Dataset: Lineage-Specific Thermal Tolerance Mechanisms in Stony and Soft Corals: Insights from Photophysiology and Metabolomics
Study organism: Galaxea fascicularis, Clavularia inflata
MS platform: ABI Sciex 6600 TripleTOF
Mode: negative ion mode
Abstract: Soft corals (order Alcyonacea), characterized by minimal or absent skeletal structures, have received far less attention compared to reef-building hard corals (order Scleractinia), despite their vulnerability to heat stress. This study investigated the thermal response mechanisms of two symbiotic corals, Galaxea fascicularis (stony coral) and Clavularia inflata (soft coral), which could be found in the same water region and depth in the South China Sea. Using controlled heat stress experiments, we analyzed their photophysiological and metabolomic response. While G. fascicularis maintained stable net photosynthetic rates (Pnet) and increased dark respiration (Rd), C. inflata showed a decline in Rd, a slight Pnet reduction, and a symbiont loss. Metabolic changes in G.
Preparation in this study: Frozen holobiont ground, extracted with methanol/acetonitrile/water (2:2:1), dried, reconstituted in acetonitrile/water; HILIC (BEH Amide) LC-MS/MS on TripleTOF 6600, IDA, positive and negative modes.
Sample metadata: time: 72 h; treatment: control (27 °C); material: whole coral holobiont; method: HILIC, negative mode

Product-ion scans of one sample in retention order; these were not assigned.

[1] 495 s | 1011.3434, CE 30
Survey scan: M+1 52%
141.017 2
262.091 8
454.153 13
508.153 4
526.160 13
610.183 5
909.298 4
909.346 10
951.337 100
951.411 6
993.344 25

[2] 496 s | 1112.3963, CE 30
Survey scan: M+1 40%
526.178 8
909.308 12
951.333 62
993.312 9
993.341 30
1011.356 100
1011.426 14
1011.572 13
1112.384 7

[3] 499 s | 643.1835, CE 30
59.012 17
522.845 100

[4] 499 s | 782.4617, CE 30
59.015 3
782.450 100

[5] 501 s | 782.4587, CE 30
59.012 1
611.773 1
667.753 1
722.303 3
782.460 100

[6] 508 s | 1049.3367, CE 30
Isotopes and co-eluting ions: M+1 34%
59.016 4
485.139 12
665.204 65
749.232 8
767.258 23
827.230 16
827.271 100
989.316 26
989.341 26

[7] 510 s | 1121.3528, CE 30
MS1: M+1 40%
341.109 8
503.159 21
665.206 11
797.227 16
797.244 9
797.294 12
899.295 10
959.296 21
959.326 100
959.360 31
982.640 13
1001.302 30
1043.296 9
1121.358 56

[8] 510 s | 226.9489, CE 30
59.014 100
60.996 4
78.957 4
94.964 3
121.031 11
123.009 23
137.008 5
148.973 28
153.005 31
166.983 14
180.938 4
183.005 33
190.881 6
208.941 28

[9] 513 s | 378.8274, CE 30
59.014 34
158.926 47
228.925 19
238.893 100
262.868 63
298.964 24
316.856 18
316.877 18
318.851 37
318.888 41
340.825 58
342.869 66
360.865 45
360.939 20

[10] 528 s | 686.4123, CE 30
59.014 12
141.019 14
606.724 12
615.314 16
619.713 12
642.394 100
668.746 13

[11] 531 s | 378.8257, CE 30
59.014 41
158.924 40
238.889 75
260.860 74
290.881 30
298.950 35
300.849 78
300.946 71
318.856 35
318.904 40
340.834 39
342.879 37
360.830 100
360.947 88

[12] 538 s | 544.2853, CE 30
59.013 2
59.018 4
61.988 5
266.152 4
487.337 4
514.270 50
527.257 7
544.288 100

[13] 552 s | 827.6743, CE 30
59.017 28
545.166 64
731.672 25
747.756 100

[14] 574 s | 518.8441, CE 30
265.147 100
266.146 17
267.145 57
376.881 7
418.827 18
418.853 11
420.784 31
422.802 14
456.816 26
456.885 7
458.833 48
482.785 11
482.827 35
482.846 9

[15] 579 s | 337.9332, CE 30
248.977 100

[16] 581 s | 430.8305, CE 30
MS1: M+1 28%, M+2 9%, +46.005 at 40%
59.015 56
116.929 35
269.044 36
304.898 19
304.912 25
316.845 32
348.912 20
350.885 27
368.830 48
368.935 28
386.849 29
394.835 100
412.825 78
412.848 22

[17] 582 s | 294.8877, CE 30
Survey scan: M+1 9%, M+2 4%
78.919 6
78.958 7
111.009 7
155.004 6
188.936 6
214.885 6
216.910 20
232.904 9
232.922 7
234.922 27
258.878 20
258.926 10
276.835 8
276.882 100

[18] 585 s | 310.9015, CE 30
232.924 3
274.880 100

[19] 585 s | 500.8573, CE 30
43.001 27
59.014 12
340.879 60
394.795 54
420.819 100
422.873 33
438.865 23
446.883 23
464.794 35
464.812 23
464.858 35
464.886 23
482.773 48
482.877 36

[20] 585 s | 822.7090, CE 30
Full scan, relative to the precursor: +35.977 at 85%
768.698 44
768.761 17
769.211 22
777.711 100
786.711 45

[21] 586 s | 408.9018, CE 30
42.999 11
59.014 31
61.987 6
78.957 27
96.971 5
112.037 3
211.107 8
302.858 24
319.085 100
346.089 30
354.845 5
390.888 16

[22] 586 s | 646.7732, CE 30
141.016 18
583.771 61
601.768 50
601.804 12
602.305 25
610.777 75
610.791 100

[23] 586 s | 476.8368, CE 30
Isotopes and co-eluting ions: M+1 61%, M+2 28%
43.000 4
59.016 8
141.014 8
376.844 7
396.828 88
396.871 27
414.811 42
422.842 28
422.859 21
440.803 29
440.825 100

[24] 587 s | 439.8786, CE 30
61.989 3
96.962 2
96.973 2
265.144 73
266.149 100
339.853 5
339.871 3
357.888 7
403.860 8
403.905 7
421.869 20
421.900 4

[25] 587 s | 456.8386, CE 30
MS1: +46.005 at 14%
42.999 8
265.148 14
274.880 36
362.863 33
376.833 36
378.832 42
402.819 17
402.859 34
420.805 100
420.832 60
420.845 77
420.864 18
420.908 35
438.805 36

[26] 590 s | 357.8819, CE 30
61.988 100
257.925 3
258.919 41
274.879 4
279.911 3
321.877 7
339.877 8

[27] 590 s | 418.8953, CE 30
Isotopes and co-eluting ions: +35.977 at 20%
59.012 14
265.155 14
274.870 37
316.855 16
318.885 55
340.867 100
342.852 25
352.859 33
356.854 12
358.888 25
364.840 17
382.841 85
400.837 89
400.857 53

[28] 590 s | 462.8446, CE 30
43.003 28
59.015 20
149.008 13
338.861 39
362.852 78
382.871 52
408.849 32
408.864 11
426.814 54
444.787 33
444.840 100
444.881 49

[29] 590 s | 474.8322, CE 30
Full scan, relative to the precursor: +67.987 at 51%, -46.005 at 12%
43.001 9
374.826 20
376.885 20
412.792 14
412.806 10
412.828 92
412.845 35
420.822 100
420.854 64
438.817 7
438.844 7
456.820 69
456.848 22
456.862 37

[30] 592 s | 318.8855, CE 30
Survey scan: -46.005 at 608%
42.999 26
118.924 16
127.055 59
145.059 95
145.094 48
194.912 21
238.897 46
282.893 25
282.959 100

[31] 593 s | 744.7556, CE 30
648.288 24
648.748 24
680.963 37
681.773 43
690.750 31
690.769 38
690.796 60
699.761 35
708.709 32
708.753 100
708.782 25
708.819 35
726.737 63
726.797 32

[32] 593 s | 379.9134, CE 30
43.000 9
258.928 23
279.896 5
317.849 15
317.878 15
317.893 65
318.897 100
343.848 5
343.866 16
343.886 11
361.862 46
361.889 34
361.907 8
361.926 27

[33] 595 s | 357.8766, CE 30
61.989 100
228.228 2
229.058 3
240.915 5
258.926 33
292.886 2
339.863 4
339.884 3

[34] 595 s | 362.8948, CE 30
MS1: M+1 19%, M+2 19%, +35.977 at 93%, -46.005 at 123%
42.998 28
59.018 26
220.891 40
238.897 84
259.925 86
278.936 100
344.916 38

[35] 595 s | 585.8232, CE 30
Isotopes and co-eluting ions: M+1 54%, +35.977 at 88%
42.999 9
549.810 53
549.837 100
567.821 32

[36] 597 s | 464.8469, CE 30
361.882 41
361.903 53
398.859 79
398.881 35
400.810 26
402.840 30
402.860 26
405.294 35
428.816 34
428.896 100
428.955 27
446.855 38
446.880 73
446.903 37

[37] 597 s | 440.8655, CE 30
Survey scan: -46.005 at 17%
265.147 73
266.148 15
267.141 62
338.902 8
340.870 23
360.876 5
360.923 8
378.844 10
386.930 6
396.855 5
396.880 6
404.842 16
404.905 17
422.861 100

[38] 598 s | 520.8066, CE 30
248.970 8
440.772 7
440.821 42
442.890 12
445.834 7
458.802 9
458.828 7
466.826 59
466.862 20
475.799 9
484.784 9
484.824 100
502.814 45
502.853 24

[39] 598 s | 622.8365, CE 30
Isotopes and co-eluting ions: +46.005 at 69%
61.990 10
522.816 42
530.364 14
542.786 21
544.803 21
559.786 14
568.796 65
568.848 58
586.769 15
586.789 51
586.816 100
586.841 22
604.762 32
604.810 67

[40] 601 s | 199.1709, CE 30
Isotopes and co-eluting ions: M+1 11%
42.000 10
42.999 77
59.014 40
78.962 23
96.962 15
99.925 13
116.928 49
135.043 11
136.863 100
138.934 24
163.898 12
180.942 34
180.981 41
184.018 21

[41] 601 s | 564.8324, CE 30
265.143 13
266.153 10
414.817 17
442.914 7
443.833 10
480.809 8
484.827 36
486.842 8
502.811 10
528.810 38
528.836 100
546.805 39
546.844 64
546.879 16

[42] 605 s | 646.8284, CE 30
525.835 29
583.780 14
584.806 21
592.786 49
592.849 52
592.902 14
610.766 56
610.786 88
610.812 63
610.843 42
628.752 21
628.790 100
628.853 21
628.992 71

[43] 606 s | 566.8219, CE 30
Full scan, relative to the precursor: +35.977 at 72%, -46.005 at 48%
265.150 13
419.846 7
445.842 17
463.862 40
490.923 14
504.814 47
504.847 18
504.871 11
512.881 18
530.815 11
530.853 41
530.892 18
548.819 100
548.849 32

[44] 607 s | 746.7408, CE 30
666.757 9
674.770 11
674.812 7
692.756 30
692.788 12
692.848 7
701.306 12
710.716 15
710.778 100
710.835 9
710.867 7
728.722 12
728.771 21
746.732 17

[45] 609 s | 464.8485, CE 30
59.015 6
265.137 9
317.887 17
318.887 29
361.897 100
383.883 8
388.924 20
402.860 25
428.856 34
446.815 9
446.826 25
446.847 6
446.873 22
446.894 25

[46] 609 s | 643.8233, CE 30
466.855 11
522.822 9
524.831 7
559.785 9
589.783 10
589.841 10
607.783 100
607.824 7
625.786 19
625.805 16
625.830 7

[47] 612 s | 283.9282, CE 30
43.000 13
59.011 20
61.989 100
180.941 61
198.954 46
240.801 30
241.001 40
241.071 30
242.857 30
243.059 51
243.289 20
244.736 20
256.884 10
266.273 32

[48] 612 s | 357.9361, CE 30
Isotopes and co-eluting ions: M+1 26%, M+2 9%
61.988 100
258.920 50
274.888 2

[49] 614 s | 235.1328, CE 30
59.015 35
66.000 73
90.025 43
216.915 44
220.146 100

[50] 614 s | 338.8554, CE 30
43.000 12
59.013 12
61.989 75
276.882 19
320.879 100

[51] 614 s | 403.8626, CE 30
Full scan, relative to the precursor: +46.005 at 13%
318.887 68
385.946 100

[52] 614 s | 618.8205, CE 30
61.987 7
564.797 39
582.770 100
582.794 30

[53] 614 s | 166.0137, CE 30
150.012 100

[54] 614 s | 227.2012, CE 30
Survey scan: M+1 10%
59.013 100

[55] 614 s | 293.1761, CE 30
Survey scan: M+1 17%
221.151 100

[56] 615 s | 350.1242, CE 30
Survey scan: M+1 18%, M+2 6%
61.986 10
96.957 22
265.144 100

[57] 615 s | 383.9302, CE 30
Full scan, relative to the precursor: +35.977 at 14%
61.989 43
248.989 12
265.147 18
280.905 100
284.913 25
302.915 13
365.900 21

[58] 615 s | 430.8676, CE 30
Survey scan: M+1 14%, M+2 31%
59.016 100

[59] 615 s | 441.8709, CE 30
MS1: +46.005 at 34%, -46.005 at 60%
116.927 23
423.856 100

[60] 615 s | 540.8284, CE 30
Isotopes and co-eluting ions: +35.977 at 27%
504.819 100

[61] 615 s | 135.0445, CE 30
74.991 42
76.968 100

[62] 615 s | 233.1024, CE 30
61.987 11
83.049 6
154.947 35
196.901 100
214.908 52
214.921 73

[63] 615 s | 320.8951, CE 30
236.890 100
302.901 45

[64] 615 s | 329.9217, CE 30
61.992 6
257.926 100
257.951 12

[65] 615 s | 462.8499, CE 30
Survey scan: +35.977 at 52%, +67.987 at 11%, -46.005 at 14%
303.919 92
343.891 78
444.851 100
444.898 89

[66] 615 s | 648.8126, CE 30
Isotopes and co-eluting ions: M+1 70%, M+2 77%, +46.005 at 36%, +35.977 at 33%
501.835 25
527.818 26
527.856 52
545.860 40
568.816 27
612.780 14
612.820 28
612.863 14
630.821 100

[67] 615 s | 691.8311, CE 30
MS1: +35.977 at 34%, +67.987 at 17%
570.844 100
655.820 54
673.800 54

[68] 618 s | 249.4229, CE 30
248.977 100

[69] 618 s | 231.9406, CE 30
61.991 100

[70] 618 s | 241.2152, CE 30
61.991 100

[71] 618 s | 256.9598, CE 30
176.922 100

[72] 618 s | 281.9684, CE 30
61.989 100

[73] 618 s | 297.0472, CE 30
61.991 100
216.878 37

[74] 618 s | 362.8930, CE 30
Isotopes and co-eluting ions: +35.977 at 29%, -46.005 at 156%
238.909 16
259.921 100
278.945 26

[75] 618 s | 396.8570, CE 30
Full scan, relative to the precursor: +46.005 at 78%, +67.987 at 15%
59.014 83
60.993 12
116.931 52
320.891 100

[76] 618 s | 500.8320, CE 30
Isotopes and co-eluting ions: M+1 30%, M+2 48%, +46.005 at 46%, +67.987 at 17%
482.833 100

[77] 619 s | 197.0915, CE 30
59.014 100
76.971 29
101.009 12
119.016 13
120.946 8
122.027 13
134.865 63
134.882 8
136.940 38
137.022 8
160.975 35
161.892 29
178.892 31
178.983 74

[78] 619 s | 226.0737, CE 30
41.998 8
61.990 100
107.005 13

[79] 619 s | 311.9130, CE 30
257.933 32
275.879 33
275.893 100

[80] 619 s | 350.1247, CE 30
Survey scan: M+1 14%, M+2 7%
61.990 2
96.961 9
265.146 100

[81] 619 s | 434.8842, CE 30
42.006 3
59.014 4
265.144 46
302.924 41
318.865 42
318.885 100
335.906 43
362.891 49
398.824 47
398.887 37

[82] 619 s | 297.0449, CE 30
61.990 75
96.958 35
234.951 18
278.948 100

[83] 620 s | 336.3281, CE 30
41.999 19
59.015 19
259.924 24
274.875 40
317.892 100
317.922 35
336.332 36

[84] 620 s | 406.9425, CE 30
59.014 66
61.992 38
258.929 100
344.935 77
388.884 41
388.898 41
389.254 27

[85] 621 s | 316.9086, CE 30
61.988 14
116.927 100
146.966 13
176.895 12
194.903 77
214.912 6
220.903 3
236.867 7
254.871 4
258.921 45
272.882 5
280.901 28
298.872 7
298.947 5

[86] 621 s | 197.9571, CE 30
95.960 83
137.935 100
179.900 57

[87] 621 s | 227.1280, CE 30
61.987 100

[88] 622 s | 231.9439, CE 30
61.989 100

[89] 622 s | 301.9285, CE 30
43.001 58
61.987 39
61.993 31
283.954 100

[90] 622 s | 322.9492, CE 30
43.000 9
59.016 42
61.985 21
112.040 36
238.940 42
265.147 100
304.942 36

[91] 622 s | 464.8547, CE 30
61.982 47
146.964 16
317.882 82
321.890 47
361.898 100
446.867 14
